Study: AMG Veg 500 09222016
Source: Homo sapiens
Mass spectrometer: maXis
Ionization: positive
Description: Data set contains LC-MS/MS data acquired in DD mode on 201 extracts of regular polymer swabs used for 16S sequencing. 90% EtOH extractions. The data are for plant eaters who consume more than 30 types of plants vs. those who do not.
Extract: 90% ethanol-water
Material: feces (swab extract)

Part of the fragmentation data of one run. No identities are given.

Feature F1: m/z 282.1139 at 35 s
81.046 / 7
110.072 / 43
111.075 / 6
123.078 / 98
124.086 / 100
125.089 / 7
137.083 / 11
155.073 / 5
221.134 / 16
222.137 / 5
249.138 / 11
253.114 / 13
263.904 / 6
282.114 / 6

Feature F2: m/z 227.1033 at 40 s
118.939 / 7
127.097 / 5
136.950 / 6
139.051 / 6
145.016 / 7
163.941 / 8
165.008 / 6
183.085 / 7
184.971 / 14
189.043 / 14
207.054 / 8
209.085 / 7
209.120 / 6
227.102 / 100

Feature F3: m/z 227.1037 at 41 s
145.014 / 10
149.010 / 8
161.064 / 31
167.962 / 11
174.982 / 13
181.954 / 12
183.092 / 8
184.968 / 12
185.996 / 8
196.125 / 8
204.968 / 8
206.042 / 8
207.052 / 19
227.104 / 100

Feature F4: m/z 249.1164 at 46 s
89.059 / 7
119.002 / 6
140.053 / 9
166.040 / 6
174.068 / 7
179.119 / 9
184.077 / 6
199.001 / 5
205.087 / 15
207.051 / 9
220.976 / 7
221.061 / 6
224.966 / 7
249.119 / 100

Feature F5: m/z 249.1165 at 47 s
147.051 / 6
161.958 / 6
163.029 / 5
169.086 / 7
181.038 / 5
190.089 / 5
204.942 / 5
205.092 / 6
207.050 / 23
209.056 / 5
224.934 / 7
230.021 / 5
233.068 / 13
249.117 / 100

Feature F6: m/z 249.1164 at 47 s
107.048 / 5
132.079 / 5
145.019 / 15
148.059 / 5
161.070 / 7
162.067 / 5
175.031 / 5
183.079 / 5
201.051 / 7
201.988 / 8
207.056 / 10
227.100 / 6
228.894 / 5
249.117 / 100

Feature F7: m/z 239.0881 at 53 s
89.061 / 7
158.065 / 4
175.129 / 6
182.951 / 3
201.921 / 5
204.938 / 7
208.972 / 6
209.919 / 10
209.959 / 8
212.041 / 5
227.957 / 9
231.928 / 7
233.923 / 12
239.091 / 100

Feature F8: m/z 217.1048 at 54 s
82.014 / 9
129.977 / 6
135.086 / 4
144.079 / 7
145.084 / 10
155.071 / 11
174.969 / 6
175.007 / 6
182.034 / 9
186.931 / 5
199.993 / 7
214.112 / 6
215.087 / 6
217.103 / 100

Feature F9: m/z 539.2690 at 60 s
155.027 / 1
223.031 / 1
305.156 / 1
403.223 / 1
450.392 / 1
463.268 / 1
472.113 / 1
481.263 / 8
482.261 / 4
498.500 / 1
526.316 / 1
537.220 / 1
537.258 / 1
539.267 / 100

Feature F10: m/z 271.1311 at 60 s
100.030 / 8
124.993 / 9
132.061 / 12
163.025 / 16
174.073 / 15
181.041 / 8
189.042 / 22
193.121 / 8
205.091 / 8
207.057 / 19
220.056 / 9
249.120 / 12
269.255 / 9
271.133 / 100

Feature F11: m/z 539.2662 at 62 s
128.170 / 1
267.142 / 1
279.121 / 1
302.125 / 1
375.194 / 1
437.228 / 1
460.495 / 1
481.261 / 11
482.258 / 2
483.068 / 1
483.257 / 1
496.835 / 1
497.227 / 1
539.267 / 100

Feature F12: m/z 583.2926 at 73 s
123.040 / 3
253.844 / 3
313.948 / 2
342.397 / 3
369.235 / 2
398.026 / 4
407.180 / 2
481.237 / 3
525.288 / 9
526.257 / 3
526.285 / 2
552.012 / 3
564.203 / 2
583.292 / 100

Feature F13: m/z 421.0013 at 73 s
115.124 / 8
171.142 / 8
203.002 / 8
206.945 / 8
221.020 / 14
238.989 / 37
244.161 / 9
317.227 / 8
351.326 / 8
398.110 / 8
415.115 / 8
419.005 / 100
419.218 / 15
421.006 / 77

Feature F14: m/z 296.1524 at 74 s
102.066 / 83
123.078 / 52
129.051 / 59
134.084 / 56
137.011 / 67
193.034 / 59
207.151 / 78
213.982 / 56
225.882 / 54
250.115 / 63
258.191 / 62
271.817 / 56
281.963 / 54
296.154 / 100

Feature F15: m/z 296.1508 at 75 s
87.042 / 27
89.063 / 38
102.068 / 26
123.075 / 28
137.133 / 23
159.017 / 30
191.163 / 26
195.006 / 26
214.926 / 26
230.936 / 26
244.123 / 23
269.958 / 26
294.151 / 100
296.153 / 93

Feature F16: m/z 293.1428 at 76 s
89.060 / 8
115.965 / 4
137.007 / 6
161.061 / 5
181.043 / 10
183.077 / 5
189.042 / 7
221.016 / 5
223.028 / 5
233.070 / 14
251.941 / 6
277.103 / 5
284.950 / 4
293.143 / 100

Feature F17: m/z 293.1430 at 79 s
145.021 / 10
161.061 / 8
163.025 / 16
173.079 / 7
181.036 / 15
207.053 / 16
211.132 / 6
227.106 / 8
233.069 / 22
251.053 / 8
251.082 / 15
271.135 / 6
277.093 / 20
293.142 / 100

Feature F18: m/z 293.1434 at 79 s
139.050 / 5
163.028 / 16
174.072 / 6
179.022 / 9
195.067 / 5
197.097 / 5
207.053 / 23
233.068 / 9
248.066 / 6
248.125 / 6
277.094 / 9
279.689 / 7
286.856 / 5
293.144 / 100

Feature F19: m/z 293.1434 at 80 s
135.050 / 2
146.060 / 3
148.055 / 4
161.064 / 4
163.030 / 8
181.039 / 5
196.090 / 3
207.054 / 10
232.129 / 3
233.070 / 5
251.081 / 3
271.132 / 3
277.093 / 4
293.143 / 100

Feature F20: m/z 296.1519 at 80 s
85.101 / 14
123.082 / 11
155.074 / 12
167.026 / 11
177.111 / 13
185.037 / 11
196.094 / 12
221.083 / 14
225.072 / 11
233.078 / 12
252.915 / 11
253.000 / 11
294.144 / 20
296.151 / 100

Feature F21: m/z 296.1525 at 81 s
114.093 / 21
124.080 / 17
132.098 / 14
137.058 / 14
155.060 / 13
201.002 / 25
212.094 / 13
227.059 / 14
250.941 / 13
260.906 / 13
277.035 / 14
282.909 / 12
294.148 / 23
296.156 / 100

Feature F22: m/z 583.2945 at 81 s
91.062 / 1
174.036 / 1
181.955 / 1
212.077 / 1
219.122 / 1
238.096 / 1
393.207 / 1
424.806 / 1
427.893 / 1
436.817 / 1
525.292 / 11
526.281 / 3
581.343 / 1
583.294 / 100

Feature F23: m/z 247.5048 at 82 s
102.096 / 15
105.010 / 11
145.002 / 11
145.049 / 13
153.951 / 11
155.973 / 11
163.015 / 19
165.016 / 25
167.954 / 12
180.916 / 10
204.972 / 9
205.131 / 100
206.134 / 19
213.105 / 9

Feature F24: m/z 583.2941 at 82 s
103.034 / 1
165.972 / 1
256.053 / 1
336.970 / 1
337.211 / 1
358.962 / 1
462.236 / 2
525.289 / 29
526.295 / 5
527.300 / 1
528.289 / 1
528.918 / 2
563.310 / 2
583.293 / 100

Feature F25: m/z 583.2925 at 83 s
94.901 / 1
172.033 / 1
173.085 / 1
223.136 / 1
231.085 / 1
244.006 / 1
282.127 / 1
394.797 / 1
421.010 / 1
481.377 / 1
525.285 / 17
526.299 / 3
545.854 / 1
583.293 / 100

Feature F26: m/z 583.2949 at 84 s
103.039 / 1
164.934 / 1
237.133 / 1
289.184 / 1
304.915 / 1
389.056 / 1
432.034 / 1
443.096 / 1
480.770 / 1
484.168 / 1
525.286 / 15
526.293 / 6
527.280 / 1
583.294 / 100

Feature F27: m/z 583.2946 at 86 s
217.994 / 3
232.855 / 3
237.031 / 3
303.145 / 3
314.895 / 3
367.823 / 3
410.759 / 3
435.516 / 3
516.789 / 3
525.284 / 21
526.296 / 7
567.292 / 3
581.268 / 5
583.294 / 100

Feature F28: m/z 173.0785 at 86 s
84.959 / 53
87.043 / 29
97.991 / 23
122.013 / 47
125.979 / 28
126.890 / 46
131.935 / 44
138.070 / 78
145.075 / 67
146.078 / 36
147.071 / 34
150.005 / 26
167.948 / 33
173.077 / 100

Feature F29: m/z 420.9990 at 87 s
105.036 / 5
141.956 / 5
160.045 / 5
203.011 / 7
205.131 / 5
221.015 / 18
227.198 / 5
238.990 / 6
240.981 / 7
319.935 / 5
333.098 / 6
355.027 / 5
419.002 / 100
420.999 / 71

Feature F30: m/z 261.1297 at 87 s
80.949 / 20
127.041 / 22
178.925 / 18
200.990 / 19
219.101 / 16
232.978 / 17
236.997 / 22
237.917 / 16
237.950 / 23
237.985 / 17
249.890 / 17
258.005 / 18
259.120 / 30
261.128 / 100

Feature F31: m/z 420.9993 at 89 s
119.048 / 7
218.053 / 5
221.019 / 24
223.012 / 9
238.984 / 16
240.979 / 9
266.085 / 5
283.021 / 5
312.016 / 5
355.196 / 5
356.130 / 6
375.219 / 7
419.004 / 100
421.002 / 69

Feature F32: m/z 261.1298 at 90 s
81.033 / 18
110.973 / 28
128.963 / 11
145.048 / 13
146.998 / 12
165.003 / 12
177.009 / 19
182.995 / 13
209.996 / 11
218.994 / 10
232.938 / 12
236.997 / 22
237.946 / 12
261.129 / 100

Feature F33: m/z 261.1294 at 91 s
110.975 / 38
116.071 / 16
121.006 / 13
127.027 / 15
128.986 / 17
145.008 / 13
153.007 / 14
165.006 / 14
201.990 / 14
228.995 / 14
236.958 / 13
236.993 / 28
255.925 / 13
261.129 / 100

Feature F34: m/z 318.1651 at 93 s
89.060 / 7
146.060 / 8
153.015 / 11
206.984 / 10
221.034 / 7
227.104 / 8
228.991 / 7
235.949 / 9
248.902 / 10
255.230 / 8
266.875 / 11
311.111 / 9
316.154 / 12
318.163 / 100

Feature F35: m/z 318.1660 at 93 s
89.062 / 86
116.987 / 47
133.088 / 88
149.093 / 49
156.138 / 47
169.190 / 59
185.112 / 39
186.111 / 49
227.209 / 59
262.040 / 41
277.865 / 42
281.891 / 38
285.898 / 100
316.008 / 37

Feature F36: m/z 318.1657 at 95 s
91.058 / 8
136.932 / 8
148.055 / 8
166.092 / 8
173.139 / 10
196.915 / 8
199.087 / 9
223.958 / 8
261.131 / 8
262.884 / 10
266.878 / 8
293.889 / 12
316.156 / 8
318.165 / 100

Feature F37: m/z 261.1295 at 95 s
98.095 / 5
99.042 / 11
123.077 / 14
159.047 / 10
177.007 / 10
196.021 / 10
221.011 / 10
233.067 / 14
236.884 / 10
237.992 / 10
248.923 / 10
250.949 / 10
254.954 / 18
261.132 / 100

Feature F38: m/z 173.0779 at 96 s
84.962 / 7
126.919 / 12
131.947 / 18
132.003 / 12
134.090 / 6
146.995 / 16
148.972 / 8
149.939 / 17
151.020 / 5
161.081 / 17
173.076 / 100

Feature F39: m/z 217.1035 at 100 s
101.948 / 7
142.122 / 5
169.054 / 11
192.920 / 6
212.956 / 12
217.105 / 100

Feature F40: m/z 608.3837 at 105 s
89.060 / 49
90.063 / 12
103.036 / 14
133.086 / 100
175.096 / 22
177.113 / 27
221.139 / 30
239.151 / 9
487.437 / 10
492.270 / 10
579.740 / 8
591.359 / 78
592.357 / 16
608.388 / 66

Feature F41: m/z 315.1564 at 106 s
95.972 / 10
105.033 / 15
145.022 / 11
161.064 / 10
165.012 / 12
207.049 / 19
207.128 / 12
218.097 / 23
250.118 / 10
251.084 / 45
281.914 / 18
291.900 / 25
313.131 / 12
315.157 / 100

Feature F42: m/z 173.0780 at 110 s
84.959 / 19
113.940 / 12
125.981 / 6
127.974 / 11
132.006 / 5
143.995 / 8
145.073 / 14
148.974 / 4
149.941 / 15
149.978 / 11
150.015 / 24
173.077 / 100

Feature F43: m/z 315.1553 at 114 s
119.000 / 18
120.983 / 17
146.901 / 11
163.027 / 20
181.041 / 23
228.931 / 11
248.029 / 11
263.903 / 18
265.160 / 15
271.135 / 12
276.971 / 17
289.897 / 13
293.908 / 15
315.154 / 100

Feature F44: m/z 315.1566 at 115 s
87.044 / 9
135.049 / 8
166.088 / 7
177.110 / 18
181.033 / 9
183.081 / 10
207.059 / 12
244.187 / 12
251.077 / 8
253.104 / 11
277.094 / 16
281.109 / 8
291.898 / 10
315.159 / 100

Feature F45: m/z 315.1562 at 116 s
89.060 / 7
137.042 / 7
161.065 / 10
200.931 / 7
205.088 / 7
225.065 / 8
251.079 / 22
256.925 / 7
261.892 / 7
270.865 / 7
273.892 / 9
277.099 / 19
312.870 / 9
315.157 / 100

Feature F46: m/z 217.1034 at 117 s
126.973 / 8
176.060 / 6
215.087 / 5
217.103 / 100

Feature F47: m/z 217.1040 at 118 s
115.003 / 12
131.972 / 10
149.016 / 11
164.917 / 11
171.944 / 11
194.945 / 14
214.939 / 10
217.103 / 100

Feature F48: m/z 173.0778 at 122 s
84.960 / 31
122.018 / 14
125.966 / 14
131.927 / 12
132.934 / 11
143.000 / 9
148.974 / 16
149.023 / 5
149.968 / 17
150.015 / 11
173.077 / 100

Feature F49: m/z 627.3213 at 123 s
163.153 / 5
364.171 / 4
425.816 / 4
456.983 / 5
462.007 / 5
478.850 / 4
489.054 / 4
512.244 / 5
545.776 / 5
569.319 / 15
570.325 / 10
584.075 / 5
586.943 / 5
627.321 / 100

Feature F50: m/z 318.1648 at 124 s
87.046 / 14
90.063 / 11
109.064 / 14
125.040 / 19
144.081 / 12
146.086 / 15
147.055 / 16
177.107 / 15
237.919 / 11
240.020 / 19
255.892 / 12
285.359 / 16
314.933 / 14
318.162 / 100

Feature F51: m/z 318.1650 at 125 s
80.054 / 9
124.082 / 10
127.036 / 5
133.063 / 10
144.076 / 6
168.922 / 5
194.955 / 6
219.081 / 5
264.919 / 7
283.869 / 5
296.906 / 8
316.155 / 6
316.273 / 8
318.165 / 100

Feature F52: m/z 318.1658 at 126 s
87.045 / 6
89.061 / 8
115.057 / 5
131.068 / 5
133.085 / 11
146.093 / 7
210.924 / 5
229.058 / 7
238.086 / 5
239.879 / 5
256.099 / 6
307.127 / 5
315.910 / 6
318.166 / 100

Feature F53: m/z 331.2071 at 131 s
89.060 / 53
120.064 / 17
133.084 / 11
145.078 / 13
166.088 / 11
173.075 / 10
177.112 / 10
249.932 / 11
258.868 / 10
259.098 / 12
266.901 / 10
272.867 / 12
321.724 / 10
331.205 / 100

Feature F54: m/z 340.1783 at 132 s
89.059 / 3
102.068 / 6
124.082 / 6
128.947 / 3
133.082 / 4
219.037 / 2
219.967 / 3
268.050 / 3
312.104 / 3
315.238 / 3
321.150 / 3
336.173 / 3
338.676 / 3
340.179 / 100

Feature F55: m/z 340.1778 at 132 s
89.059 / 3
133.091 / 1
136.068 / 1
210.109 / 1
262.239 / 1
293.888 / 1
305.895 / 1
317.202 / 1
317.856 / 1
322.865 / 1
336.372 / 1
338.100 / 1
338.169 / 5
340.177 / 100

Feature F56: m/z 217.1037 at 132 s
84.959 / 9
135.947 / 8
137.951 / 6
157.024 / 9
181.076 / 9
194.940 / 6
217.105 / 100

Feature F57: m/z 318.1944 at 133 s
80.053 / 30
84.961 / 11
86.097 / 14
87.046 / 14
89.060 / 100
90.062 / 28
102.062 / 13
111.074 / 17
124.082 / 30
131.069 / 12
133.085 / 34
177.110 / 43
280.156 / 12
299.102 / 12

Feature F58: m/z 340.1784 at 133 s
82.067 / 1
107.052 / 1
121.065 / 2
122.046 / 2
132.070 / 2
147.015 / 2
160.048 / 2
163.025 / 1
235.102 / 3
247.014 / 1
253.151 / 2
326.011 / 1
329.687 / 2
340.178 / 100

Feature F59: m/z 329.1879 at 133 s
84.043 / 16
89.059 / 100
118.942 / 16
133.084 / 65
134.087 / 25
144.075 / 45
146.095 / 14
166.090 / 23
177.111 / 42
194.049 / 14
247.235 / 18
263.901 / 32
283.165 / 16
318.731 / 18

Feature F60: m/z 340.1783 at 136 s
89.059 / 3
133.085 / 3
147.080 / 1
148.060 / 1
177.112 / 1
338.175 / 2
338.676 / 1
340.178 / 100

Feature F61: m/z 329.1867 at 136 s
89.060 / 100
90.062 / 26
131.066 / 10
133.084 / 88
144.077 / 64
166.089 / 68
175.096 / 13
177.112 / 87
188.103 / 20
199.092 / 9
221.142 / 21
263.906 / 16
283.173 / 10
309.909 / 9

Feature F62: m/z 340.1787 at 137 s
89.060 / 3
102.069 / 1
124.081 / 1
133.085 / 1
177.114 / 1
338.171 / 2
338.674 / 1
340.178 / 100

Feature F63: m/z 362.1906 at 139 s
89.058 / 6
100.074 / 2
102.069 / 6
124.081 / 2
128.059 / 2
133.087 / 5
167.093 / 2
210.119 / 2
221.138 / 3
277.097 / 2
327.161 / 3
339.046 / 2
359.677 / 3
362.192 / 100

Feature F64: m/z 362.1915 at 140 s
87.045 / 1
89.059 / 5
133.085 / 4
144.076 / 1
207.054 / 1
221.138 / 1
234.072 / 1
251.079 / 1
263.107 / 1
303.140 / 1
324.931 / 1
359.684 / 2
360.189 / 2
362.191 / 100

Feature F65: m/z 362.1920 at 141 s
89.059 / 2
133.085 / 2
166.091 / 1
177.110 / 1
251.083 / 1
359.685 / 1
360.185 / 2
362.191 / 100

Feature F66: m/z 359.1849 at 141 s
89.060 / 29
133.088 / 27
139.055 / 6
144.077 / 15
161.064 / 13
166.090 / 18
177.111 / 11
181.039 / 6
207.052 / 14
233.069 / 13
251.084 / 13
277.091 / 12
357.185 / 9
359.182 / 100

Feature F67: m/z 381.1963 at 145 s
89.059 / 39
133.085 / 26
144.074 / 10
161.068 / 6
163.028 / 9
166.090 / 12
177.109 / 11
181.036 / 6
188.099 / 8
207.055 / 11
233.074 / 6
251.074 / 6
277.094 / 6
381.196 / 100

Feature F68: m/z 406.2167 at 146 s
87.043 / 1
89.059 / 8
124.988 / 1
133.087 / 3
134.090 / 1
144.075 / 2
145.016 / 1
166.091 / 1
177.110 / 1
188.105 / 3
252.081 / 1
403.709 / 4
404.210 / 4
406.217 / 100

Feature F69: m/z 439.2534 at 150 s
87.045 / 15
89.059 / 100
90.062 / 8
124.081 / 9
133.085 / 77
144.079 / 49
166.091 / 23
175.095 / 11
177.111 / 40
188.102 / 20
199.126 / 6
210.114 / 8
221.137 / 19
283.174 / 9

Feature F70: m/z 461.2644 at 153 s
89.059 / 100
122.061 / 11
124.083 / 12
133.084 / 68
144.078 / 56
166.090 / 34
177.112 / 26
188.103 / 24
265.168 / 10
283.178 / 14
458.234 / 10
459.123 / 9
459.223 / 10
459.278 / 22

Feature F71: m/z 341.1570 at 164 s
139.033 / 6
151.113 / 5
176.050 / 6
195.100 / 7
238.123 / 7
270.082 / 6
279.166 / 8
281.140 / 7
282.140 / 5
283.158 / 10
323.276 / 5
339.172 / 15
339.229 / 8
341.155 / 100

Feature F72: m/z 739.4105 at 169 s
89.059 / 1
95.085 / 1
126.093 / 1
133.087 / 1
210.115 / 1
215.129 / 1
225.182 / 1
254.129 / 1
379.157 / 1
381.169 / 1
551.309 / 1
735.405 / 1
737.397 / 2
739.410 / 100

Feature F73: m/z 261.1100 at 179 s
81.073 / 9
88.079 / 5
119.004 / 5
120.064 / 7
137.100 / 11
141.079 / 13
173.049 / 9
200.103 / 7
214.218 / 5
217.085 / 6
261.108 / 100

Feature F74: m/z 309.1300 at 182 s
82.074 / 8
89.061 / 8
93.068 / 9
114.948 / 8
120.095 / 12
132.069 / 7
143.048 / 9
189.031 / 11
247.121 / 7
267.089 / 8
287.108 / 8
291.120 / 10
305.185 / 7
309.128 / 100

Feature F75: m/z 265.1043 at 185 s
79.053 / 5
98.976 / 7
107.085 / 15
118.047 / 7
128.945 / 7
152.982 / 9
160.056 / 10
165.109 / 11
171.036 / 6
181.019 / 12
226.043 / 6
263.155 / 6
263.235 / 7
265.104 / 100

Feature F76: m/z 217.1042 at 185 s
95.089 / 9
125.088 / 5
177.095 / 11
217.104 / 100

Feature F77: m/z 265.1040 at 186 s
140.144 / 8
155.061 / 11
190.117 / 8
193.076 / 10
195.020 / 9
224.021 / 5
230.154 / 7
244.079 / 3
244.140 / 8
262.152 / 12
263.158 / 8
265.106 / 100

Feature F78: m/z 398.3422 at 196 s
93.069 / 3
94.078 / 3
136.051 / 4
159.115 / 4
255.178 / 3
336.148 / 9
337.185 / 6
338.198 / 3
339.916 / 2
382.309 / 3
396.171 / 6
396.206 / 5
396.240 / 4
398.343 / 100

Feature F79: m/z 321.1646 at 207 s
81.071 / 52
123.078 / 19
123.114 / 48
128.069 / 16
137.127 / 18
168.840 / 25
171.134 / 33
179.145 / 34
181.124 / 17
181.153 / 19
239.168 / 19
261.145 / 46
263.161 / 58
321.165 / 100

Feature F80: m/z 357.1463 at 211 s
91.058 / 6
92.058 / 7
127.111 / 5
135.118 / 5
162.138 / 6
165.088 / 5
175.149 / 7
296.217 / 6
314.185 / 5
319.231 / 5
327.191 / 5
332.192 / 5
355.261 / 12
357.146 / 100

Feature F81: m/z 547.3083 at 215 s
105.071 / 1
133.102 / 1
173.091 / 1
173.127 / 1
187.152 / 1
197.136 / 1
199.167 / 1
212.141 / 1
215.177 / 1
375.206 / 1
489.301 / 1
501.298 / 3
545.368 / 15
547.310 / 100

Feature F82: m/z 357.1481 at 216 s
133.030 / 6
138.041 / 8
142.073 / 6
147.115 / 8
159.115 / 9
172.016 / 8
197.134 / 7
199.149 / 9
297.213 / 6
309.253 / 11
310.262 / 10
332.196 / 13
355.257 / 12
357.144 / 100

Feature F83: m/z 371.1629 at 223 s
83.087 / 5
106.073 / 5
129.056 / 10
147.067 / 8
155.148 / 6
171.118 / 8
177.021 / 8
199.174 / 6
209.156 / 4
311.301 / 4
328.720 / 4
345.208 / 4
346.215 / 18
371.160 / 100

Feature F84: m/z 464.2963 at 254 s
85.100 / 4
89.059 / 11
109.100 / 3
133.085 / 7
144.077 / 4
177.111 / 4
183.171 / 4
227.200 / 100
228.203 / 11

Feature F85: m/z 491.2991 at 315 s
93.068 / 2
95.084 / 2
121.101 / 2
126.166 / 1
184.070 / 2
202.058 / 1
227.130 / 1
250.172 / 1
255.231 / 3
291.275 / 1
365.149 / 2
405.195 / 2
406.191 / 1
491.299 / 100

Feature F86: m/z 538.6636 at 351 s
81.105 / 21
89.098 / 73
95.126 / 15
109.148 / 21
133.143 / 60
134.149 / 12
177.188 / 46
283.292 / 22
287.271 / 53
521.629 / 100
522.627 / 15
535.552 / 12
536.570 / 15
538.667 / 49

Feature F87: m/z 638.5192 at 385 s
89.059 / 3
133.084 / 6
177.114 / 3
199.171 / 8
311.293 / 100
312.296 / 18
593.465 / 11
594.467 / 4
638.519 / 91

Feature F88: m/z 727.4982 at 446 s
227.202 / 2
228.205 / 1
319.134 / 4
320.143 / 1
413.254 / 2
443.297 / 2
457.274 / 3
473.270 / 1
501.303 / 22
502.305 / 7
503.307 / 1
724.540 / 2
725.527 / 2
727.498 / 100

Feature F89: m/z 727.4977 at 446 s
227.200 / 1
228.204 / 1
311.292 / 1
319.136 / 2
413.250 / 1
427.426 / 1
443.300 / 1
457.278 / 1
501.303 / 15
502.310 / 3
503.304 / 1
724.536 / 2
725.512 / 1
727.497 / 100

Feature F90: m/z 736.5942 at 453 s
83.085 / 1
143.109 / 2
156.103 / 1
181.112 / 1
227.200 / 39
228.202 / 4
255.228 / 2
311.297 / 4
312.293 / 3
368.367 / 1
733.492 / 3
734.503 / 3
736.595 / 100

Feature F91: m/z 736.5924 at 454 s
89.061 / 2
107.084 / 2
143.107 / 3
156.101 / 2
199.166 / 5
227.199 / 18
228.205 / 5
255.234 / 6
309.279 / 2
311.294 / 8
312.296 / 3
733.501 / 3
734.613 / 2
736.592 / 100
